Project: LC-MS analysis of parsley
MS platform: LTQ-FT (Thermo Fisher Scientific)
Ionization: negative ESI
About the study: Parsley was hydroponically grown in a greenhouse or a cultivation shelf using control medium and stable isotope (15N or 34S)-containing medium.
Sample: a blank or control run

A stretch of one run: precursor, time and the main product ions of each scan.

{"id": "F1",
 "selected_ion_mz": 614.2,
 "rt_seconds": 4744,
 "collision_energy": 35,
 "mz_array": [412.5, 518.3, 523.5, 538.4, 541.1, 545.6, 558.4, 567.7, 568.4, 570.5, 576.9, 578.2, 583.5, 585.5, 594.6, 595.3, 596.3, 599.1],
 "intensity_array": [7, 56, 30, 16, 33, 34, 30, 5, 76, 100, 7, 35, 45, 7, 37, 34, 21, 9]}

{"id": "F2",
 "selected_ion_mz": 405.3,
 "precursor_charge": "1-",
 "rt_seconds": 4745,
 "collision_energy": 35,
 "mz_array": [341.4, 359.3, 387.3, 388.1],
 "intensity_array": [28, 100, 16, 2]}

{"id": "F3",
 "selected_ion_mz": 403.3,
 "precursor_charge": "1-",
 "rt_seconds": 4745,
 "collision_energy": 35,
 "mz_array": [205.1, 275.2, 317.4, 329.2, 339.3, 356.5, 357.2, 367.3, 369.3, 384.8, 385.4, 387.3],
 "intensity_array": [4, 4, 2, 3, 93, 7, 100, 10, 2, 19, 25, 7]}

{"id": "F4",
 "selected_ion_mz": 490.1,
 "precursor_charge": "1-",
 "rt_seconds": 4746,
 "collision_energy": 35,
 "mz_array": [443.7, 445.2, 452.7, 454.2, 472.1],
 "intensity_array": [4, 3, 3, 100, 5]}

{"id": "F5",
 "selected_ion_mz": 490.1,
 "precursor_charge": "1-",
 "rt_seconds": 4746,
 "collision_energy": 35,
 "mz_array": [419.0, 445.4, 446.3, 454.5, 455.3, 456.2, 473.3, 474.2],
 "intensity_array": [2, 16, 2, 52, 19, 100, 9, 9]}

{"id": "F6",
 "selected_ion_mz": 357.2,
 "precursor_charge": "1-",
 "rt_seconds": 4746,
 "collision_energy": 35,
 "mz_array": [298.2, 325.4, 341.3, 343.2],
 "intensity_array": [2, 2, 100, 12]}

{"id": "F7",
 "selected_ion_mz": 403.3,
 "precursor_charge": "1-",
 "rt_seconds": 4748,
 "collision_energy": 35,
 "mz_array": [247.3, 291.3, 316.2, 319.6, 339.3, 341.6, 349.3, 357.2, 357.8, 359.1, 360.5, 367.2, 384.6, 385.4, 386.1, 387.5],
 "intensity_array": [2, 2, 2, 4, 72, 4, 4, 100, 2, 10, 2, 4, 7, 7, 3, 2]}

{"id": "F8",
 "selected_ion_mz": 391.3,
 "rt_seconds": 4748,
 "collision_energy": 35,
 "mz_array": [327.4, 329.4, 337.2, 345.2, 347.0, 355.2, 356.2, 363.4, 372.7, 373.4],
 "intensity_array": [21, 3, 12, 100, 4, 3, 3, 2, 3, 18]}

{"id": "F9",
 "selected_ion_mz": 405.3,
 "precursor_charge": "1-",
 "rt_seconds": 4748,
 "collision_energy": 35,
 "mz_array": [293.0, 311.1, 329.3, 343.3, 361.3, 389.4, 390.1],
 "intensity_array": [2, 7, 6, 27, 13, 100, 3]}

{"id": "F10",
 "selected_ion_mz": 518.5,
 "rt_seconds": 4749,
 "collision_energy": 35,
 "mz_array": [216.9, 393.7, 429.3, 435.6, 446.3, 455.2, 460.9, 472.4, 474.7, 475.5, 480.1, 482.2, 483.2, 486.7, 491.0, 501.5, 503.6, 513.9],
 "intensity_array": [4, 4, 5, 4, 11, 5, 5, 8, 6, 4, 5, 100, 30, 6, 3, 30, 14, 5]}

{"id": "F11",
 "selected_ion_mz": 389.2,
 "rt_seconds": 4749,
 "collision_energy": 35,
 "mz_array": [135.0, 143.0, 157.1, 191.1, 219.1, 233.3, 289.3, 296.8, 303.4, 320.9, 325.2, 343.2, 344.1, 345.1, 353.2, 371.3, 372.4, 373.4],
 "intensity_array": [3, 5, 4, 3, 5, 10, 17, 3, 8, 3, 4, 17, 3, 4, 4, 100, 17, 8]}

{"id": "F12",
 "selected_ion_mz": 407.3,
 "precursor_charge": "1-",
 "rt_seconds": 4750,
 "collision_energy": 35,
 "mz_array": [293.0, 311.0, 329.4, 343.4, 361.3, 389.3],
 "intensity_array": [3, 9, 7, 35, 24, 100]}

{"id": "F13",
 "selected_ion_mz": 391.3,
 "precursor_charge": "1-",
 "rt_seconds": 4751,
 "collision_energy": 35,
 "mz_array": [151.5, 319.4, 327.4, 337.2, 345.2, 347.0, 372.3, 373.2],
 "intensity_array": [3, 2, 17, 8, 100, 3, 4, 13]}

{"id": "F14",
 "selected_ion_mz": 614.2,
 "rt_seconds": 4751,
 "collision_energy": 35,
 "mz_array": [283.4, 397.6, 480.4, 507.2, 526.1, 538.5, 539.7, 545.6, 546.2, 568.1, 570.1, 576.2, 578.5, 596.2, 597.3, 604.7, 609.9, 613.9],
 "intensity_array": [37, 50, 24, 31, 52, 36, 29, 17, 25, 97, 18, 19, 17, 100, 71, 43, 40, 17]}

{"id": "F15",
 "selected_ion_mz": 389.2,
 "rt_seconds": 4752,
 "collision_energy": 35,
 "mz_array": [205.3, 219.1, 233.2, 247.3, 277.4, 289.3, 303.3, 343.3, 345.1, 353.4, 371.3, 372.4, 373.5],
 "intensity_array": [3, 4, 7, 3, 3, 4, 9, 10, 3, 3, 100, 16, 11]}

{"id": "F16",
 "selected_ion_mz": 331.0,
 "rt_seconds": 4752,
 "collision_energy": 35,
 "mz_array": [267.1, 285.1, 312.1, 313.3, 315.2],
 "intensity_array": [3, 10, 8, 100, 4]}

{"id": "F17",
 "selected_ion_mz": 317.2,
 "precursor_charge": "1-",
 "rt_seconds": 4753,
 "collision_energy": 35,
 "mz_array": [299.3, 301.3],
 "intensity_array": [100, 3]}

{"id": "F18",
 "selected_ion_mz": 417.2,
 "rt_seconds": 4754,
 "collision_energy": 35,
 "mz_array": [153.1, 167.0, 217.4, 259.2, 277.0, 339.5, 341.4, 353.4, 355.4, 371.3, 373.4, 374.2, 375.2, 381.4, 385.5, 396.8, 399.2, 413.3],
 "intensity_array": [11, 9, 11, 14, 6, 14, 8, 20, 20, 100, 22, 20, 11, 19, 8, 12, 77, 11]}

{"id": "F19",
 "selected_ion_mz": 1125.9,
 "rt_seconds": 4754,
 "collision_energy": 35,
 "mz_array": [794.5, 843.0, 992.6, 1006.6, 1060.2, 1094.6, 1106.8, 1108.1, 1125.8],
 "intensity_array": [13, 25, 58, 23, 39, 42, 100, 36, 15]}

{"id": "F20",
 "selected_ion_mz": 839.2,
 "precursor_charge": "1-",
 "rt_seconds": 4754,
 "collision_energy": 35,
 "mz_array": [357.4, 479.1, 480.6, 493.3, 510.3, 585.0, 612.4, 749.4, 792.8, 802.7, 806.4, 812.0, 817.9, 820.4, 821.0, 822.8, 829.7, 838.9],
 "intensity_array": [12, 15, 23, 8, 8, 50, 9, 47, 100, 17, 33, 30, 18, 33, 38, 44, 65, 15]}

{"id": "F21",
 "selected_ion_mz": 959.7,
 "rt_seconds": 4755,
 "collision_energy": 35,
 "mz_array": [554.5, 588.5, 601.5, 740.2, 790.9, 816.6, 846.4, 874.7, 895.1, 900.6, 921.2, 923.8, 940.8, 942.0, 951.0, 953.5],
 "intensity_array": [38, 7, 15, 47, 29, 41, 61, 43, 45, 30, 52, 18, 33, 43, 100, 19]}

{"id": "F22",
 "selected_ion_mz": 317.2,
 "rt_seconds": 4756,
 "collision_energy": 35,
 "mz_array": [299.3, 301.3],
 "intensity_array": [100, 3]}

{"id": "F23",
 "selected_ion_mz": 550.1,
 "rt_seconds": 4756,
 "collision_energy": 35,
 "mz_array": [201.9, 219.9, 393.3, 454.3, 460.2, 487.3, 504.3, 506.4, 513.2, 514.3, 532.0],
 "intensity_array": [8, 47, 3, 100, 4, 2, 6, 4, 2, 22, 5]}

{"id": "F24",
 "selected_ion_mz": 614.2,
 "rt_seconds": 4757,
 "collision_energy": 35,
 "mz_array": [283.8, 386.6, 480.4, 490.2, 517.4, 522.8, 546.0, 550.7, 557.2, 568.1, 570.0, 576.6, 577.5, 586.0, 595.8, 596.6, 597.2, 598.3],
 "intensity_array": [37, 59, 51, 57, 48, 16, 20, 26, 18, 98, 24, 17, 83, 30, 100, 73, 52, 13]}

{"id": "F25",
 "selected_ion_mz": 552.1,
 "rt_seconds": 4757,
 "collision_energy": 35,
 "mz_array": [203.9, 220.1, 221.9, 352.3, 420.2, 455.6, 456.4, 460.1, 484.2, 489.8, 506.3, 507.2, 514.4, 516.3, 534.1, 534.9, 543.2, 545.1],
 "intensity_array": [17, 5, 76, 4, 3, 16, 100, 4, 6, 3, 27, 17, 12, 24, 9, 5, 5, 4]}

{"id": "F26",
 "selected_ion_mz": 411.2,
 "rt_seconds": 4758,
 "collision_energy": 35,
 "mz_array": [263.5, 281.5, 293.5, 325.3, 331.5, 339.3, 347.2, 349.1, 357.4, 365.2, 367.1, 385.4, 388.5, 391.1, 392.9, 393.5, 394.3, 395.2],
 "intensity_array": [8, 8, 9, 19, 21, 100, 16, 11, 36, 8, 18, 10, 23, 10, 36, 22, 11, 34]}

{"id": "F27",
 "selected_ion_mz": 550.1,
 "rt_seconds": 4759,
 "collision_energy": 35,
 "mz_array": [201.9, 219.9, 396.3, 435.8, 454.2, 470.4, 476.5, 478.1, 504.1, 505.9, 511.6, 514.3, 531.3, 532.1, 532.9, 538.9, 540.5, 549.9],
 "intensity_array": [28, 65, 5, 3, 100, 3, 4, 6, 8, 19, 3, 40, 8, 13, 13, 6, 6, 4]}

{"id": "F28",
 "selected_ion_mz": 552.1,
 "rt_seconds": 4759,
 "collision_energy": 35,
 "mz_array": [201.8, 204.0, 219.9, 221.9, 301.0, 309.9, 442.5, 451.2, 454.9, 456.3, 477.7, 480.0, 489.0, 506.3, 514.4, 516.2, 523.8, 535.1],
 "intensity_array": [3, 12, 7, 69, 6, 3, 3, 11, 13, 100, 3, 3, 7, 14, 5, 38, 3, 3]}

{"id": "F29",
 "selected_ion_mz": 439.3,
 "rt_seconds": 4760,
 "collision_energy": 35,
 "mz_array": [211.0, 312.2, 327.3, 331.2, 339.5, 349.2, 359.3, 371.3, 375.0, 381.0, 382.5, 393.1, 395.3, 396.0, 401.5, 403.4, 420.9, 421.6],
 "intensity_array": [6, 12, 13, 19, 10, 9, 9, 14, 8, 15, 12, 100, 27, 8, 6, 42, 47, 61]}

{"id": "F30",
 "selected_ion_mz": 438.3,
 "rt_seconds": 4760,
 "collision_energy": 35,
 "mz_array": [218.5, 238.0, 241.1, 283.3, 301.1, 323.5, 366.4, 371.1, 391.3, 393.3, 394.0, 395.3, 401.9, 411.2, 419.6, 420.7, 421.4, 435.9],
 "intensity_array": [10, 17, 27, 15, 13, 17, 34, 11, 30, 6, 14, 6, 23, 21, 100, 13, 21, 16]}

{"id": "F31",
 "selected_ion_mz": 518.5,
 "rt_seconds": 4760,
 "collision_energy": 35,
 "mz_array": [400.5, 446.4, 455.4, 456.4, 464.4, 472.3, 473.7, 474.5, 480.5, 482.2, 483.3, 500.1, 501.2, 501.9, 503.7, 507.0, 508.8, 510.3],
 "intensity_array": [4, 12, 11, 7, 8, 7, 4, 9, 4, 100, 9, 13, 6, 4, 6, 4, 15, 4]}

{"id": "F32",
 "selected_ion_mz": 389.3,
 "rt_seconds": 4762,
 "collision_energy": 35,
 "mz_array": [157.1, 191.2, 219.2, 233.3, 289.2, 303.3, 321.0, 329.0, 339.4, 343.2, 345.4, 347.5, 353.3, 355.3, 371.3, 372.3, 373.5, 374.5],
 "intensity_array": [8, 2, 4, 7, 2, 19, 2, 4, 4, 16, 2, 2, 3, 5, 100, 30, 20, 2]}

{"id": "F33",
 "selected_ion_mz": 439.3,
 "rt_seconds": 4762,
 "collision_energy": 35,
 "mz_array": [173.1, 273.2, 309.4, 331.1, 333.3, 349.2, 377.6, 378.2, 381.1, 385.5, 393.2, 393.9, 394.8, 403.2, 404.2, 420.6, 421.3, 422.3],
 "intensity_array": [6, 7, 13, 30, 7, 11, 7, 25, 6, 11, 70, 31, 29, 29, 27, 25, 100, 16]}

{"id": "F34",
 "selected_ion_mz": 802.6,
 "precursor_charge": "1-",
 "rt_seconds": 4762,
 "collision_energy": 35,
 "mz_array": [280.3, 387.1, 502.4, 550.6, 660.0, 703.2, 707.3, 720.0, 737.3, 739.8, 742.6, 743.6, 757.8, 759.3, 785.3, 786.3],
 "intensity_array": [3, 2, 11, 4, 2, 6, 2, 3, 6, 3, 46, 100, 11, 9, 6, 7]}

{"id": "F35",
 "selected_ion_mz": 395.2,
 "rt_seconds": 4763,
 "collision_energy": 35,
 "mz_array": [315.6, 322.1, 323.1, 327.2, 331.1, 337.4, 349.0, 351.0, 351.9, 359.2, 362.0, 363.6, 367.3, 377.0, 378.0, 393.1],
 "intensity_array": [3, 3, 3, 3, 100, 3, 8, 16, 5, 7, 3, 4, 9, 39, 3, 2]}

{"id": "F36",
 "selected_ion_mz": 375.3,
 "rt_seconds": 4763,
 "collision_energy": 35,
 "mz_array": [123.3, 155.2, 171.1, 177.0, 196.9, 217.0, 290.9, 297.3, 317.3, 325.3, 329.1, 331.1, 339.5, 341.3, 343.4, 355.2, 357.3, 359.2],
 "intensity_array": [4, 5, 4, 4, 3, 3, 6, 3, 9, 3, 20, 8, 17, 6, 16, 3, 100, 4]}

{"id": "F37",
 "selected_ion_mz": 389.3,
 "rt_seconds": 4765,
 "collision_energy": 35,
 "mz_array": [171.2, 172.9, 185.2, 191.2, 205.1, 219.2, 231.0, 233.4, 289.1, 303.3, 343.3, 350.9, 353.4, 355.3, 371.3, 372.3, 373.4, 374.4],
 "intensity_array": [3, 3, 3, 3, 4, 5, 3, 2, 6, 9, 9, 2, 5, 2, 100, 11, 11, 7]}

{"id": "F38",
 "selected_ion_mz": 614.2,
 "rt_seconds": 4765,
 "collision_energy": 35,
 "mz_array": [241.2, 301.0, 340.2, 367.6, 429.2, 440.2, 441.5, 483.5, 522.4, 566.3, 567.8, 569.2, 576.3, 578.2, 581.5, 587.1, 595.5, 596.5],
 "intensity_array": [59, 17, 18, 52, 16, 19, 58, 45, 19, 71, 43, 25, 26, 79, 17, 37, 11, 100]}

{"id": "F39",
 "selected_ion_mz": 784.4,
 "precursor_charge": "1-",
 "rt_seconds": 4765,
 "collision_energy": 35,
 "mz_array": [429.1, 439.3, 454.2, 455.3, 560.5, 693.2, 726.6, 729.2, 739.1, 741.2, 749.2, 762.3, 767.9, 770.6, 782.3],
 "intensity_array": [3, 2, 100, 54, 5, 4, 3, 8, 4, 8, 17, 12, 3, 6, 5]}

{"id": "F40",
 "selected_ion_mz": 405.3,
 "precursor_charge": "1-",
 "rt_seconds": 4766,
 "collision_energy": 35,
 "mz_array": [220.8, 224.2, 293.2, 311.1, 342.6, 344.3, 359.6, 360.3, 372.2, 378.7, 388.0, 389.2, 390.5],
 "intensity_array": [3, 2, 5, 28, 15, 3, 26, 100, 5, 4, 27, 7, 2]}

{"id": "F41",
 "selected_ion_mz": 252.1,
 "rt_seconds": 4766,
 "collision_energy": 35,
 "mz_array": [180.9, 208.9, 210.3, 211.2, 223.4, 224.3, 233.6, 234.2, 252.2],
 "intensity_array": [3, 34, 3, 2, 3, 8, 10, 8, 100]}

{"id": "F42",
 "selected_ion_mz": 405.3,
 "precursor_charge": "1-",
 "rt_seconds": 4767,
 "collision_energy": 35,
 "mz_array": [272.0, 311.0, 342.4, 359.3, 360.3, 362.3, 370.0, 387.5, 388.5],
 "intensity_array": [5, 25, 20, 7, 100, 4, 3, 5, 24]}

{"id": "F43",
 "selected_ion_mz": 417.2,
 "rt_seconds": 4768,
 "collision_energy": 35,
 "mz_array": [255.2, 261.1, 328.9, 335.6, 345.1, 355.5, 363.0, 366.8, 371.2, 372.3, 373.5, 381.3, 398.0, 399.2, 400.5, 407.2, 409.3, 411.3],
 "intensity_array": [17, 29, 29, 11, 11, 15, 10, 12, 100, 13, 60, 23, 10, 69, 24, 25, 41, 35]}

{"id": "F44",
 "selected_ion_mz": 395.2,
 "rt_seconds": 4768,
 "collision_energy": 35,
 "mz_array": [275.2, 307.1, 311.1, 327.2, 331.1, 341.2, 349.3, 351.4, 355.2, 359.1, 361.4, 377.0, 377.9],
 "intensity_array": [2, 3, 2, 7, 100, 9, 4, 4, 4, 7, 4, 7, 6]}

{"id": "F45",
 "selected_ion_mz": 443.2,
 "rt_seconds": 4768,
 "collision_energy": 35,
 "mz_array": [183.1, 215.1, 277.4, 299.1, 311.2, 335.3, 337.3, 355.3, 381.2, 387.4, 397.2, 399.4, 400.4, 406.2, 407.7, 424.4, 425.5, 443.2],
 "intensity_array": [25, 26, 59, 28, 32, 73, 27, 68, 39, 62, 100, 45, 27, 40, 31, 68, 78, 28]}

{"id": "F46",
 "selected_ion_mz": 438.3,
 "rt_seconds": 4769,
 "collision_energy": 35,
 "mz_array": [184.8, 221.1, 296.1, 353.0, 357.4, 364.7, 370.8, 379.6, 391.3, 392.1, 393.0, 394.5, 395.5, 401.4, 402.5, 403.4, 420.0, 421.0],
 "intensity_array": [22, 10, 34, 6, 34, 88, 68, 34, 76, 22, 26, 78, 15, 56, 74, 39, 7, 100]}

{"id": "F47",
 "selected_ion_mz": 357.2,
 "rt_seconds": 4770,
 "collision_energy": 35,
 "mz_array": [185.3, 201.1, 215.1, 229.2, 243.1, 271.3, 283.2, 285.4, 297.3, 299.4, 301.2, 311.1, 313.3, 323.3, 339.3, 341.4],
 "intensity_array": [2, 2, 3, 4, 3, 2, 2, 4, 4, 4, 2, 6, 4, 8, 100, 11]}

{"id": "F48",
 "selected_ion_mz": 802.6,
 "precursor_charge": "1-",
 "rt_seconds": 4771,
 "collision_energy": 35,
 "mz_array": [471.8, 616.1, 742.6, 756.3, 764.3, 785.7],
 "intensity_array": [3, 2, 100, 9, 4, 3]}

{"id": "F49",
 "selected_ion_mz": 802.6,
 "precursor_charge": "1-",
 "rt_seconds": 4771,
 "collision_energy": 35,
 "mz_array": [654.8, 702.2, 713.3, 736.8, 742.5, 743.5, 745.4, 749.3, 757.1, 757.7, 762.5, 784.7, 785.6, 786.7, 802.9],
 "intensity_array": [5, 3, 8, 5, 50, 100, 3, 13, 5, 9, 5, 10, 13, 14, 5]}

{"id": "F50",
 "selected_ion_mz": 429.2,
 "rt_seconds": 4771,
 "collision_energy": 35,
 "mz_array": [263.3, 293.2, 321.4, 323.8, 339.3, 341.4, 343.1, 357.4, 373.9, 382.8, 383.4, 385.5, 386.2, 393.0, 400.9, 409.0, 411.2, 413.3],
 "intensity_array": [17, 26, 43, 32, 41, 15, 77, 21, 33, 28, 28, 16, 18, 26, 15, 14, 100, 54]}

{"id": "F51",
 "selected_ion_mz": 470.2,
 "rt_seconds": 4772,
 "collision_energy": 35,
 "mz_array": [180.0, 259.0, 299.4, 316.3, 339.3, 346.4, 398.6, 424.3, 425.2, 426.2, 433.6, 434.2, 435.2, 451.8, 452.9, 453.6, 455.4, 465.1],
 "intensity_array": [13, 8, 8, 16, 16, 11, 10, 42, 18, 37, 9, 100, 28, 33, 50, 14, 67, 11]}

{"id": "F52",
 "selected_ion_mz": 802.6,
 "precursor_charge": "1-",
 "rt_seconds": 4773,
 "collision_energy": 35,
 "mz_array": [470.0, 650.6, 705.8, 742.6, 755.7, 757.8, 758.5, 759.5, 784.4],
 "intensity_array": [3, 4, 5, 100, 2, 6, 9, 5, 9]}

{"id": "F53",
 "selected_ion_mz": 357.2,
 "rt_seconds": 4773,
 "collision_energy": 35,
 "mz_array": [215.2, 243.1, 245.2, 257.2, 271.2, 283.3, 285.3, 297.4, 299.4, 311.1, 313.1, 315.2, 322.9, 323.5, 339.3, 339.9, 341.3],
 "intensity_array": [3, 3, 2, 6, 4, 2, 7, 3, 3, 6, 2, 3, 3, 10, 100, 3, 11]}

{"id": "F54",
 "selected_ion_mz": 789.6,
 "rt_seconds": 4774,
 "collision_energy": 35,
 "mz_array": [435.1, 456.2, 457.2, 459.5, 503.0, 561.4, 640.7, 720.9, 729.6, 740.0, 743.8, 751.5, 759.2, 766.0, 771.4, 775.8, 780.4, 790.0],
 "intensity_array": [52, 40, 25, 61, 77, 37, 45, 21, 53, 91, 92, 36, 66, 100, 74, 66, 65, 33]}

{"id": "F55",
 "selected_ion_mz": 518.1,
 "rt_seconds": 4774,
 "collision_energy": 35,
 "mz_array": [298.8, 305.9, 334.2, 446.3, 449.4, 461.6, 463.2, 464.3, 471.4, 472.2, 474.4, 476.3, 479.3, 480.2, 482.2, 499.5, 500.5, 501.3],
 "intensity_array": [5, 4, 3, 15, 3, 4, 4, 4, 7, 9, 10, 4, 8, 7, 100, 5, 4, 4]}

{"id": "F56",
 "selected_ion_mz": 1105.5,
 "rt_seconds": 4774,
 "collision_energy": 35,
 "mz_array": [969.1, 1025.5, 1037.2, 1086.1, 1087.2, 1105.1],
 "intensity_array": [67, 48, 18, 100, 91, 29]}

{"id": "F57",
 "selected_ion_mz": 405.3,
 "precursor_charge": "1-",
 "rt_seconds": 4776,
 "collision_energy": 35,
 "mz_array": [341.3, 359.3, 361.5, 386.5, 387.4, 389.1],
 "intensity_array": [20, 100, 2, 3, 12, 2]}

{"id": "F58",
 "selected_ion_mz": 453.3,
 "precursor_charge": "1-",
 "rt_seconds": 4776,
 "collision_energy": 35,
 "mz_array": [385.0, 407.3, 435.1],
 "intensity_array": [3, 100, 8]}

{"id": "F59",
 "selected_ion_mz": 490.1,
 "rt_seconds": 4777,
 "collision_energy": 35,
 "mz_array": [443.7, 446.5, 452.2, 454.1, 472.1],
 "intensity_array": [2, 4, 2, 100, 3]}

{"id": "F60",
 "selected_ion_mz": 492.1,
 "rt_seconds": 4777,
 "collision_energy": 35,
 "mz_array": [445.4, 446.3, 448.4, 454.3, 455.2, 456.3, 473.9],
 "intensity_array": [16, 2, 3, 56, 19, 100, 10]}
